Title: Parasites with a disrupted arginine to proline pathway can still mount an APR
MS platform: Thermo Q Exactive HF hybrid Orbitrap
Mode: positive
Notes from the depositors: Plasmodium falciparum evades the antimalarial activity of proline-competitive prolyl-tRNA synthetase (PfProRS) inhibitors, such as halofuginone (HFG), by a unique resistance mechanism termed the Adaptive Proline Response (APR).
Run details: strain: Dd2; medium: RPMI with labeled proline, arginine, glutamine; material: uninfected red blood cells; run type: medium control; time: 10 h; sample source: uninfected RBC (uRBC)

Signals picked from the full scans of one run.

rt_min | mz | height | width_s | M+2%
5.60 | 790.536 | 1.3e6 | 3 | -
5.60 | 792.552 | 1.2e6 | 4 | -
5.60 | 102.128 | 7.1e5 | 3 | -
5.60 | 124.087 | 3.1e6 | 4 | -
5.60 | 722.511 | 7.3e5 | 3 | -
5.60 | 344.227 | 6.6e5 | 6 | -
5.60 | 216.085 | 9.7e5 | 6 | -
5.61 | 794.568 | 8.9e5 | 4 | -
5.61 | 796.584 | 5.2e5 | 3 | -
5.62 | 186.076 | 1.4e6 | 5 | -
5.62 | 172.133 | 6.0e5 | 2 | -
5.62 | 204.087 | 3.2e6 | 2 | 1
5.62 | 138.055 | 9.5e5 | 4 | -
5.63 | 782.605 | 5.9e5 | 3 | 14
5.63 | 222.097 | 4.5e5 | 8 | -
5.63 | 168.065 | 4.1e5 | 4 | -
5.63 | 728.558 | 1.7e6 | 3 | -
5.63 | 754.573 | 1.6e6 | 4 | 10
5.63 | 730.574 | 1.5e6 | 3 | 14
5.63 | 205.068 | 5.5e5 | 3 | -
5.64 | 118.065 | 5.6e5 | 3 | -
5.64 | 198.185 | 3.1e6 | 4 | -
5.64 | 196.170 | 2.2e6 | 3 | -
5.65 | 102.128 | 6.8e5 | 1 | -
5.65 | 726.543 | 1.9e6 | 4 | -
5.65 | 738.506 | 6.6e5 | 6 | -
5.65 | 82.279 | 5.0e5 | 4 | -
5.66 | 118.065 | 5.7e5 | 1 | -
5.67 | 702.542 | 3.2e6 | 3 | 10
5.67 | 102.128 | 7.9e5 | 2 | -
5.67 | 747.572 | 1.2e6 | 3 | -
5.67 | 700.526 | 1.1e6 | 3 | -
5.67 | 172.133 | 6.0e5 | 3 | -
5.68 | 136.062 | 1.2e6 | 4 | -
5.68 | 205.068 | 8.4e5 | 2 | -
5.68 | 74.096 | 7.5e5 | 4 | -
5.68 | 186.076 | 6.1e5 | 1 | -
5.69 | 746.569 | 2.9e6 | 3 | -
5.69 | 360.362 | 1.1e6 | 5 | -
5.69 | 118.065 | 5.8e5 | 3 | -
5.69 | 79.836 | 4.3e5 | 1 | -
5.69 | 198.185 | 3.2e6 | 4 | -
5.69 | 196.170 | 2.2e6 | 2 | -
5.70 | 205.068 | 9.0e5 | 3 | -
5.71 | 714.506 | 7.6e5 | 4 | -
5.71 | 102.128 | 7.6e5 | 2 | -
5.71 | 79.836 | 7.2e5 | 3 | -
5.71 | 79.837 | 4.3e5 | 3 | -
5.71 | 577.519 | 4.2e5 | 3 | 10
5.71 | 79.612 | 3.9e5 | 3 | -
5.72 | 74.096 | 7.4e5 | 3 | -
5.73 | 172.133 | 6.1e5 | 1 | -
5.73 | 118.065 | 6.0e5 | 1 | -
5.74 | 124.087 | 3.2e6 | 4 | -
5.74 | 244.079 | 2.8e6 | 5 | -
5.74 | 690.506 | 7.3e5 | 3 | -
5.74 | 186.222 | 5.1e5 | 9 | -
5.75 | 74.096 | 8.2e5 | 1 | -
5.76 | 118.065 | 5.8e5 | 2 | -
5.76 | 141.000 | 5.4e5 | 5 | -
5.76 | 158.027 | 1.4e6 | 2 | -
5.76 | 204.087 | 1.0e6 | 2 | -
5.76 | 102.128 | 9.1e5 | 4 | -
5.76 | 172.133 | 7.2e5 | 2 | -
5.77 | 74.096 | 8.9e5 | 2 | -
5.77 | 141.000 | 5.3e5 | 2 | -
5.78 | 172.133 | 7.4e5 | 1 | -
5.79 | 102.128 | 1.0e6 | 2 | -
5.79 | 263.073 | 9.8e5 | 7 | -
5.79 | 789.546 | 9.2e5 | 5 | -
5.79 | 74.096 | 9.1e5 | 2 | -
5.79 | 329.324 | 6.3e5 | 5 | -
5.79 | 76.073 | 4.5e5 | 4 | -
5.80 | 204.087 | 1.0e6 | 2 | -
5.80 | 165.113 | 6.3e5 | 3 | -
5.81 | 328.320 | 2.8e6 | 5 | -
5.81 | 788.542 | 2.1e6 | 5 | -
5.81 | 202.217 | 8.5e5 | 3 | -
5.81 | 74.096 | 9.7e5 | 2 | -
5.82 | 100.076 | 2.7e6 | 1 | -
5.82 | 158.027 | 1.5e6 | 2 | -
5.82 | 118.065 | 6.5e5 | 3 | -
5.83 | 374.341 | 5.9e5 | 5 | -
5.83 | 790.559 | 5.3e5 | 6 | 8
5.83 | 326.305 | 4.4e5 | 5 | -
5.83 | 314.305 | 2.5e6 | 6 | -
5.83 | 102.128 | 1.0e6 | 2 | -
5.83 | 172.133 | 9.0e5 | 4 | -
5.84 | 165.113 | 7.4e5 | 5 | -
5.84 | 195.088 | 9.2e5 | 17 | -
5.85 | 158.027 | 1.4e6 | 1 | -
5.85 | 244.263 | 1.7e6 | 3 | -
5.85 | 204.087 | 1.4e6 | 2 | -
5.86 | 368.424 | 2.0e6 | 4 | 4
5.86 | 124.087 | 3.8e6 | 10 | -
5.86 | 75.071 | 7.3e5 | 5 | -
5.86 | 616.176 | 6.2e5 | 15 | -
5.86 | 75.072 | 5.9e5 | 5 | -
5.86 | 301.287 | 3.9e5 | 3 | -
5.87 | 158.027 | 1.4e6 | 2 | -
